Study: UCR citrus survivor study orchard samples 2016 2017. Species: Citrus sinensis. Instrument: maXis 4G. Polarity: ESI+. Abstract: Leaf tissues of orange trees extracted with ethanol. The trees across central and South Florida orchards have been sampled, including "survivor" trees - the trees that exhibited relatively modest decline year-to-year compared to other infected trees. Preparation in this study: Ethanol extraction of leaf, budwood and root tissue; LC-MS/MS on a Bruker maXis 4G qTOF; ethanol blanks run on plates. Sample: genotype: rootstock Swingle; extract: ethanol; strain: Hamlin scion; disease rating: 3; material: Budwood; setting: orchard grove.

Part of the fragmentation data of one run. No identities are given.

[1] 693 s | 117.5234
76.932 = 85%, 94.930 = 41%, 94.948 = 100%, 105.013 = 94%

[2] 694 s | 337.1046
110.018 = 10%, 165.056 = 15%, 170.926 = 10%, 172.114 = 9%, 179.183 = 8%, 192.010 = 21%, 249.026 = 8%, 254.836 = 9%, 268.956 = 8%, 282.275 = 8%, 290.879 = 11%, 293.777 = 21%, 302.874 = 8%, 308.896 = 11%, 321.325 = 13%, 335.138 = 9%, 335.221 = 10%, 337.109 = 100%

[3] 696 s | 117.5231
77.937 = 93%, 94.944 = 100%, 102.056 = 61%

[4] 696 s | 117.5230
92.945 = 69%, 94.943 = 100%, 104.948 = 75%

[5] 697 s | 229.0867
129.968 = 3%, 131.049 = 9%, 142.991 = 6%, 148.090 = 5%, 159.042 = 5%, 160.910 = 3%, 163.967 = 5%, 175.043 = 4%, 181.975 = 13%, 185.058 = 3%, 186.976 = 3%, 187.043 = 6%, 189.054 = 5%, 201.061 = 4%, 213.058 = 13%, 213.087 = 4%, 214.062 = 5%, 229.088 = 100%

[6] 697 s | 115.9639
74.936 = 42%, 115.965 = 100%

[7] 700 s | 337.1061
85.037 = 7%, 111.120 = 11%, 226.903 = 10%, 239.878 = 11%, 261.219 = 7%, 271.010 = 11%, 272.842 = 9%, 277.116 = 7%, 294.907 = 15%, 306.867 = 9%, 309.870 = 7%, 310.898 = 8%, 312.700 = 5%, 313.870 = 20%, 321.321 = 11%, 329.888 = 7%, 335.263 = 9%, 337.105 = 100%

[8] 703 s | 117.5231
76.935 = 47%, 92.947 = 57%, 97.008 = 100%, 98.965 = 63%, 111.959 = 69%, 112.955 = 47%, 115.960 = 51%

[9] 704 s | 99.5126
88.003 = 34%, 89.006 = 27%, 97.010 = 100%

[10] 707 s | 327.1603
101.071 = 15%, 185.066 = 12%, 193.068 = 9%, 210.885 = 10%, 217.050 = 10%, 228.072 = 10%, 238.879 = 18%, 239.072 = 22%, 251.914 = 12%, 253.089 = 13%, 253.908 = 10%, 261.894 = 30%, 265.091 = 9%, 279.909 = 13%, 285.109 = 16%, 297.114 = 27%, 302.917 = 10%, 327.162 = 100%

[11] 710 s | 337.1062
137.130 = 9%, 162.908 = 8%, 213.045 = 7%, 215.186 = 8%, 231.006 = 5%, 254.868 = 5%, 265.208 = 10%, 268.855 = 6%, 282.309 = 7%, 291.878 = 9%, 295.862 = 9%, 298.316 = 8%, 312.068 = 7%, 313.865 = 7%, 325.173 = 4%, 327.994 = 9%, 337.105 = 100%

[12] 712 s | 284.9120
99.113 = 11%, 111.119 = 14%, 115.965 = 17%, 116.971 = 19%, 148.940 = 13%, 202.875 = 12%, 208.893 = 16%, 212.882 = 13%, 214.012 = 13%, 215.882 = 16%, 228.901 = 37%, 245.880 = 24%, 256.891 = 15%, 259.894 = 14%, 261.894 = 100%, 279.909 = 55%, 281.899 = 45%, 283.157 = 13%

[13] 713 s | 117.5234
92.938 = 88%, 109.019 = 100%, 110.955 = 96%

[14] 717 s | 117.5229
76.926 = 68%, 92.948 = 100%

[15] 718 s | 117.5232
76.931 = 71%, 103.066 = 100%, 104.017 = 92%, 104.938 = 92%

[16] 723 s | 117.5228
76.934 = 100%

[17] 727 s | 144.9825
98.096 = 6%, 117.961 = 9%, 117.986 = 13%, 121.965 = 65%, 122.970 = 6%, 123.966 = 6%, 144.983 = 100%

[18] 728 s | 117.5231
116.974 = 100%, 117.058 = 17%, 117.962 = 9%, 117.978 = 11%

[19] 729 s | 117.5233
94.940 = 97%, 104.016 = 100%

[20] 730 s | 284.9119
178.866 = 16%, 228.895 = 51%, 230.894 = 18%, 238.881 = 35%, 239.876 = 15%, 243.901 = 17%, 244.890 = 16%, 245.886 = 17%, 246.909 = 25%, 249.917 = 14%, 256.892 = 27%, 261.897 = 100%, 262.899 = 14%, 263.898 = 25%, 264.894 = 14%, 279.910 = 28%, 280.860 = 13%, 281.906 = 26%

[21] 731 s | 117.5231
75.045 = 92%, 94.944 = 100%

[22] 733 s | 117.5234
76.930 = 68%, 92.944 = 100%, 94.952 = 76%

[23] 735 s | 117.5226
80.941 = 100%, 94.942 = 85%, 115.964 = 96%

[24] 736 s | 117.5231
76.930 = 78%, 115.525 = 100%

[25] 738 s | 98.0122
88.004 = 100%

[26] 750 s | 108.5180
82.067 = 90%, 93.042 = 53%, 96.998 = 93%, 107.012 = 100%

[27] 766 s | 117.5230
76.934 = 100%

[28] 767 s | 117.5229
76.934 = 100%, 104.936 = 77%

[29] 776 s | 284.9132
116.969 = 13%, 117.958 = 15%, 192.879 = 17%, 192.900 = 15%, 194.889 = 15%, 204.862 = 13%, 214.897 = 16%, 215.898 = 16%, 228.899 = 15%, 230.876 = 13%, 233.901 = 39%, 234.900 = 17%, 238.878 = 42%, 243.884 = 20%, 251.914 = 29%, 261.899 = 70%, 279.907 = 100%, 281.899 = 31%

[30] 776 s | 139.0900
96.899 = 21%, 96.970 = 29%, 98.069 = 27%, 111.068 = 25%, 112.093 = 29%, 116.855 = 13%, 116.968 = 56%, 125.954 = 21%, 139.089 = 100%

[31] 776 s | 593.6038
95.086 = 3%, 232.013 = 3%, 253.269 = 3%, 262.749 = 4%, 282.274 = 4%, 309.328 = 19%, 310.311 = 100%, 311.316 = 14%, 313.270 = 3%, 327.302 = 7%, 327.337 = 28%, 328.346 = 8%, 426.737 = 3%, 427.207 = 3%, 505.333 = 3%, 530.670 = 3%, 531.732 = 3%, 593.601 = 80%

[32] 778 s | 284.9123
115.963 = 25%, 194.887 = 13%, 210.886 = 18%, 220.868 = 12%, 228.892 = 25%, 229.886 = 9%, 233.897 = 20%, 235.899 = 13%, 238.876 = 10%, 251.911 = 13%, 256.890 = 8%, 261.896 = 60%, 262.869 = 8%, 262.893 = 10%, 277.911 = 8%, 279.908 = 100%, 281.910 = 9%, 281.963 = 9%

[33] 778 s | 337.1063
122.073 = 8%, 155.035 = 9%, 158.961 = 7%, 180.866 = 7%, 220.088 = 7%, 226.946 = 8%, 237.120 = 8%, 312.014 = 7%, 335.184 = 17%, 335.316 = 8%, 337.107 = 100%

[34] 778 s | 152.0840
83.083 = 17%, 109.073 = 15%, 110.061 = 50%, 111.085 = 33%, 124.090 = 64%, 134.063 = 21%, 137.052 = 24%, 152.084 = 100%

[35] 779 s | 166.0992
81.069 = 6%, 83.054 = 6%, 93.069 = 5%, 120.085 = 6%, 123.078 = 6%, 124.038 = 8%, 124.089 = 22%, 125.081 = 10%, 126.069 = 8%, 126.109 = 7%, 133.973 = 6%, 148.090 = 21%, 149.074 = 11%, 166.097 = 100%

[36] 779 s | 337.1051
80.948 = 5%, 114.075 = 8%, 137.142 = 6%, 191.097 = 5%, 205.892 = 5%, 268.953 = 4%, 270.857 = 6%, 290.874 = 9%, 294.006 = 6%, 303.788 = 4%, 311.145 = 5%, 325.011 = 7%, 334.671 = 3%, 335.230 = 7%, 337.106 = 100%

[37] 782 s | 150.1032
80.948 = 21%, 110.085 = 6%, 115.962 = 7%, 124.097 = 9%, 136.105 = 8%, 150.105 = 100%

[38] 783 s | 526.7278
80.947 = 12%, 178.110 = 12%, 184.893 = 19%, 185.036 = 10%, 188.856 = 11%, 190.898 = 100%, 191.902 = 17%, 284.818 = 16%, 340.412 = 14%, 342.779 = 12%, 346.795 = 21%, 395.233 = 10%, 401.010 = 11%, 403.768 = 11%, 446.394 = 15%, 467.319 = 15%, 478.755 = 10%, 508.723 = 12%

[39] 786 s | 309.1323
90.974 = 8%, 140.978 = 13%, 207.170 = 13%, 241.073 = 15%, 242.852 = 11%, 252.912 = 9%, 262.864 = 11%, 262.893 = 9%, 270.169 = 10%, 270.273 = 9%, 272.890 = 12%, 307.142 = 8%, 309.137 = 100%

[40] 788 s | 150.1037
80.946 = 8%, 82.943 = 8%, 83.058 = 11%, 109.919 = 11%, 110.094 = 12%, 123.090 = 22%, 124.089 = 8%, 150.105 = 100%

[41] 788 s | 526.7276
163.050 = 10%, 183.093 = 8%, 188.027 = 9%, 190.904 = 100%, 190.971 = 10%, 192.901 = 9%, 198.862 = 11%, 208.919 = 21%, 278.139 = 9%, 281.076 = 7%, 320.867 = 16%, 327.109 = 10%, 456.848 = 9%, 460.750 = 7%, 470.433 = 7%, 487.841 = 8%, 519.870 = 9%, 525.198 = 7%

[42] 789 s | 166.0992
77.025 = 11%, 120.980 = 11%, 124.060 = 8%, 124.086 = 49%, 125.066 = 6%, 125.083 = 10%, 126.101 = 8%, 137.076 = 6%, 140.080 = 5%, 148.086 = 6%, 166.098 = 100%

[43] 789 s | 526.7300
97.066 = 12%, 107.968 = 12%, 188.911 = 23%, 190.904 = 100%, 190.935 = 14%, 206.917 = 11%, 208.911 = 18%, 218.836 = 12%, 225.075 = 14%, 231.867 = 11%, 336.976 = 13%, 354.979 = 14%, 360.868 = 12%, 367.073 = 13%, 385.734 = 11%, 460.773 = 11%, 460.991 = 12%, 524.005 = 12%

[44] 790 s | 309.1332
80.947 = 12%, 82.943 = 22%, 83.022 = 9%, 90.977 = 19%, 149.033 = 11%, 158.964 = 7%, 188.019 = 4%, 236.821 = 11%, 263.861 = 8%, 267.117 = 9%, 268.997 = 10%, 274.097 = 7%, 274.906 = 5%, 303.897 = 6%, 307.155 = 5%, 307.193 = 6%, 307.219 = 5%, 309.134 = 100%

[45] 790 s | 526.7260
135.969 = 9%, 158.967 = 9%, 175.089 = 9%, 184.891 = 9%, 190.865 = 12%, 190.902 = 100%, 191.903 = 23%, 208.913 = 25%, 209.914 = 14%, 279.080 = 9%, 283.133 = 11%, 298.774 = 9%, 310.834 = 9%, 316.979 = 9%, 357.826 = 11%, 358.832 = 13%, 377.825 = 12%, 382.991 = 11%

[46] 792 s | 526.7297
184.893 = 11%, 187.958 = 11%, 190.060 = 10%, 190.903 = 100%, 193.202 = 13%, 208.912 = 13%, 209.905 = 10%, 234.904 = 13%, 280.168 = 13%, 280.842 = 11%, 300.807 = 11%, 358.826 = 13%, 361.234 = 10%, 386.887 = 10%, 427.517 = 14%, 485.081 = 11%, 489.098 = 13%, 509.415 = 16%

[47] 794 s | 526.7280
80.045 = 9%, 90.978 = 15%, 182.876 = 11%, 190.903 = 100%, 191.031 = 10%, 191.904 = 21%, 194.131 = 10%, 199.011 = 10%, 206.916 = 14%, 208.908 = 13%, 233.187 = 12%, 289.051 = 10%, 352.845 = 11%, 354.964 = 13%, 358.808 = 15%, 388.857 = 12%, 479.746 = 10%, 488.707 = 10%

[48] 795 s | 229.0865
126.064 = 7%, 145.954 = 4%, 146.055 = 8%, 160.047 = 5%, 163.088 = 6%, 163.962 = 15%, 173.060 = 7%, 174.003 = 6%, 175.044 = 5%, 176.032 = 11%, 185.045 = 3%, 201.056 = 5%, 204.987 = 6%, 213.056 = 21%, 214.066 = 8%, 229.089 = 100%

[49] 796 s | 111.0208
87.925 = 7%, 88.004 = 31%, 89.004 = 5%, 97.010 = 100%, 97.034 = 2%, 98.009 = 20%, 100.015 = 18%, 101.011 = 22%, 101.041 = 4%, 106.015 = 68%, 107.013 = 17%, 109.020 = 29%, 111.022 = 22%

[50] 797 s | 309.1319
80.949 = 6%, 83.023 = 7%, 90.977 = 18%, 101.125 = 8%, 138.907 = 8%, 145.045 = 8%, 158.964 = 10%, 162.086 = 5%, 172.984 = 7%, 261.940 = 7%, 295.147 = 7%, 309.128 = 100%

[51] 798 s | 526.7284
118.977 = 17%, 166.981 = 12%, 180.877 = 10%, 190.903 = 100%, 191.900 = 13%, 192.118 = 16%, 198.881 = 11%, 208.914 = 25%, 231.926 = 15%, 240.874 = 14%, 261.993 = 13%, 297.105 = 14%, 312.066 = 11%, 460.772 = 11%, 501.920 = 12%, 502.753 = 11%, 523.568 = 12%, 523.605 = 26%

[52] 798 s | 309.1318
184.889 = 10%, 195.094 = 8%, 201.992 = 9%, 222.918 = 10%, 235.130 = 11%, 240.909 = 11%, 267.094 = 13%, 270.049 = 13%, 285.109 = 9%, 293.204 = 8%, 307.137 = 9%, 309.134 = 100%

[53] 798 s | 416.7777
80.948 = 100%, 90.975 = 11%, 107.970 = 19%, 176.080 = 12%, 185.885 = 10%, 190.902 = 33%, 205.020 = 13%, 208.921 = 14%, 222.170 = 13%, 222.909 = 10%, 231.937 = 12%, 282.817 = 10%, 302.819 = 12%, 330.106 = 12%, 368.791 = 11%, 374.902 = 12%, 396.066 = 11%, 414.325 = 12%

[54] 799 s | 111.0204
88.005 = 50%, 94.063 = 7%, 96.980 = 6%, 97.009 = 100%, 98.006 = 22%, 98.998 = 4%, 100.012 = 15%, 101.010 = 7%, 102.082 = 8%, 102.956 = 7%, 106.015 = 50%, 106.062 = 7%, 107.015 = 8%, 109.019 = 44%, 111.021 = 7%

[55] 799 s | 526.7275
80.940 = 6%, 96.917 = 7%, 151.064 = 6%, 169.017 = 7%, 188.910 = 8%, 190.901 = 100%, 191.906 = 20%, 208.912 = 29%, 231.943 = 10%, 281.079 = 11%, 285.811 = 7%, 316.979 = 6%, 357.204 = 8%, 448.712 = 6%, 468.696 = 6%, 478.784 = 7%, 497.874 = 7%, 523.600 = 8%

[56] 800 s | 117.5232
75.053 = 100%, 98.945 = 61%

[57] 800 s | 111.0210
78.996 = 3%, 88.004 = 27%, 89.002 = 10%, 90.002 = 6%, 93.047 = 5%, 95.059 = 4%, 96.990 = 13%, 97.009 = 92%, 97.082 = 3%, 97.119 = 3%, 98.008 = 14%, 100.015 = 19%, 102.097 = 6%, 106.014 = 100%, 107.014 = 6%, 108.971 = 3%, 109.020 = 12%, 111.021 = 10%

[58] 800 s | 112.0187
78.999 = 4%, 88.005 = 30%, 89.004 = 23%, 89.054 = 3%, 94.069 = 4%, 97.010 = 100%, 98.008 = 39%, 99.004 = 4%, 100.009 = 4%, 102.070 = 3%, 106.015 = 68%, 107.013 = 22%, 109.019 = 15%, 109.993 = 4%, 112.017 = 5%

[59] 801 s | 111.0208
82.050 = 10%, 84.046 = 11%, 88.005 = 42%, 89.004 = 7%, 96.974 = 6%, 97.010 = 100%, 98.008 = 33%, 100.017 = 17%, 106.015 = 73%, 107.013 = 24%, 107.125 = 8%, 108.846 = 5%, 109.019 = 8%, 111.024 = 11%

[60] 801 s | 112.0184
79.001 = 4%, 80.994 = 6%, 83.060 = 6%, 88.003 = 44%, 89.003 = 37%, 97.009 = 100%, 98.007 = 39%, 100.013 = 19%, 102.006 = 6%, 106.014 = 87%, 106.068 = 4%, 107.010 = 27%, 108.995 = 6%, 109.019 = 26%, 109.909 = 3%, 110.015 = 6%

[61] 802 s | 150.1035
80.948 = 49%, 109.074 = 6%, 110.036 = 10%, 110.070 = 10%, 116.975 = 13%, 123.084 = 13%, 124.086 = 8%, 130.066 = 11%, 132.099 = 8%, 133.078 = 13%, 150.105 = 100%

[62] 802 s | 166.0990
83.060 = 6%, 96.068 = 9%, 107.063 = 7%, 108.079 = 6%, 124.089 = 46%, 125.076 = 18%, 126.080 = 7%, 135.974 = 9%, 166.098 = 100%

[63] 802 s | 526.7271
90.974 = 9%, 146.914 = 9%, 162.908 = 7%, 184.978 = 7%, 188.909 = 22%, 190.901 = 100%, 191.898 = 10%, 192.895 = 12%, 193.093 = 7%, 195.064 = 10%, 208.899 = 13%, 208.916 = 19%, 215.043 = 8%, 308.837 = 7%, 314.885 = 7%, 378.814 = 9%, 381.855 = 11%, 523.558 = 10%

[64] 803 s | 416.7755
80.948 = 100%, 82.944 = 19%, 90.969 = 9%, 131.069 = 11%, 140.983 = 14%, 160.032 = 10%, 190.901 = 33%, 206.875 = 10%, 208.911 = 26%, 227.080 = 11%, 247.887 = 9%, 249.867 = 10%, 284.806 = 10%, 301.785 = 11%, 304.979 = 11%, 376.154 = 12%, 381.277 = 13%, 396.080 = 15%

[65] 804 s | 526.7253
107.967 = 9%, 162.913 = 11%, 184.886 = 13%, 190.901 = 100%, 191.894 = 26%, 208.919 = 28%, 213.076 = 10%, 223.044 = 8%, 232.936 = 7%, 246.069 = 7%, 323.061 = 8%, 342.877 = 10%, 358.814 = 7%, 358.957 = 7%, 484.697 = 10%, 523.576 = 9%, 524.188 = 9%, 524.530 = 17%

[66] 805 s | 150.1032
80.948 = 18%, 109.077 = 13%, 110.091 = 13%, 118.053 = 14%, 124.098 = 5%, 133.077 = 13%, 133.933 = 12%, 135.092 = 14%, 150.101 = 100%

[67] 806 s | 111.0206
78.999 = 6%, 81.084 = 4%, 82.064 = 5%, 83.998 = 3%, 88.004 = 29%, 90.005 = 4%, 97.010 = 100%, 98.009 = 17%, 100.007 = 6%, 101.012 = 4%, 106.014 = 42%, 109.019 = 16%, 111.020 = 7%

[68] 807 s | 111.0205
88.004 = 41%, 89.002 = 9%, 97.010 = 100%, 97.117 = 4%, 98.006 = 43%, 106.015 = 71%, 109.017 = 45%, 111.019 = 33%

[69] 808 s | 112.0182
83.064 = 8%, 88.005 = 38%, 89.005 = 24%, 97.009 = 98%, 98.006 = 68%, 99.010 = 9%, 99.902 = 4%, 100.013 = 24%, 106.014 = 100%, 107.014 = 35%, 109.023 = 31%, 110.016 = 16%

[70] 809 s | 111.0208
78.999 = 5%, 83.999 = 10%, 84.947 = 4%, 88.005 = 30%, 88.999 = 7%, 97.010 = 59%, 98.008 = 15%, 98.893 = 6%, 100.015 = 7%, 101.007 = 5%, 106.015 = 100%, 107.012 = 13%, 108.885 = 5%, 111.020 = 23%

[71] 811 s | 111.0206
88.004 = 22%, 89.003 = 9%, 96.008 = 9%, 97.011 = 100%, 97.087 = 9%, 98.007 = 14%, 100.015 = 7%, 106.015 = 31%, 107.010 = 14%, 109.020 = 35%, 109.075 = 6%, 111.018 = 10%

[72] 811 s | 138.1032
80.948 = 19%, 82.044 = 7%, 97.079 = 5%, 123.097 = 7%, 138.104 = 100%

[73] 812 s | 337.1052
139.126 = 15%, 158.962 = 8%, 162.886 = 10%, 163.156 = 17%, 178.178 = 7%, 183.058 = 17%, 195.089 = 9%, 208.909 = 7%, 211.071 = 8%, 254.833 = 7%, 262.840 = 9%, 276.060 = 9%, 291.084 = 5%, 326.906 = 7%, 335.312 = 15%, 337.108 = 100%

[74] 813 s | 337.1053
80.946 = 6%, 117.964 = 7%, 139.083 = 10%, 140.905 = 10%, 187.907 = 5%, 291.219 = 6%, 298.879 = 6%, 329.052 = 5%, 335.124 = 7%, 335.225 = 5%, 337.106 = 100%
